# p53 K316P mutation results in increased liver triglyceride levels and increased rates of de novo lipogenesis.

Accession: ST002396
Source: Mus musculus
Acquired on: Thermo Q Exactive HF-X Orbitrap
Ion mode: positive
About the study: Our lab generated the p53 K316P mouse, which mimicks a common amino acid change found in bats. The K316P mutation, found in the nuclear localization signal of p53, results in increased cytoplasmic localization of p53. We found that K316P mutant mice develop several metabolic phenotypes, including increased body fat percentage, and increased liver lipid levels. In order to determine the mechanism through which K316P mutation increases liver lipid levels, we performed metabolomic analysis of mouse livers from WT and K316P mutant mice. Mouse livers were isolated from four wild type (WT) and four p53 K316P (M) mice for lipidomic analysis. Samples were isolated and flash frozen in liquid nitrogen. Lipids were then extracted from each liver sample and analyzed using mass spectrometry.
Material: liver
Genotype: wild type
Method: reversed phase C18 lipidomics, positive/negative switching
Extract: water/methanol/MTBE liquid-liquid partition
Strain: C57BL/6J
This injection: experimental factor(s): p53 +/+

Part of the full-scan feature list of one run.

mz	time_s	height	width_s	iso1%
967.7366	738	1.2e6	15	59
649.5196	738	1.0e6	26	-
927.7446	738	9.7e5	5	-
875.7146	738	9.6e5	10	-
496.4442	738	8.6e5	11	-
892.7117	738	8.4e5	10	-
358.3682	738	8.3e5	26	-
931.6767	738	7.5e5	7	-
1153.0857	738	6.9e5	8	-
337.2738	740	6.9e6	7	-
661.5399	740	4.3e6	8	51
1518.4235	740	2.7e6	8	-
625.5187	740	2.4e6	27	47
905.7571	740	1.7e6	8	-
591.4978	740	1.1e6	10	-
589.4830	740	1.0e6	11	-
616.5027	740	1.0e6	10	-
934.7506	740	1.0e6	8	-
904.6963	740	7.9e5	15	-
804.7036	741	2.0e7	7	-
841.7167	741	1.9e7	7	58
369.3366	741	6.7e6	7	-
847.7273	741	6.5e6	7	61
867.7043	741	2.9e6	12	-
1465.9741	741	2.6e6	12	89
909.7111	741	1.9e6	5	-
869.7111	741	1.6e6	5	-
524.4754	741	1.1e6	8	-
308.2947	741	1.0e6	16	-
686.5859	742	1.4e7	8	51
600.6087	742	1.0e7	9	44
1296.2500	742	6.9e6	5	83
892.6774	742	5.3e6	8	-
905.6630	742	3.8e6	12	49
654.6413	742	3.5e6	12	-
692.6562	742	3.3e6	12	50
749.7497	742	2.8e6	7	-
1125.8271	742	1.7e6	12	-
662.6432	742	1.4e6	12	-
610.6135	742	1.3e6	8	-
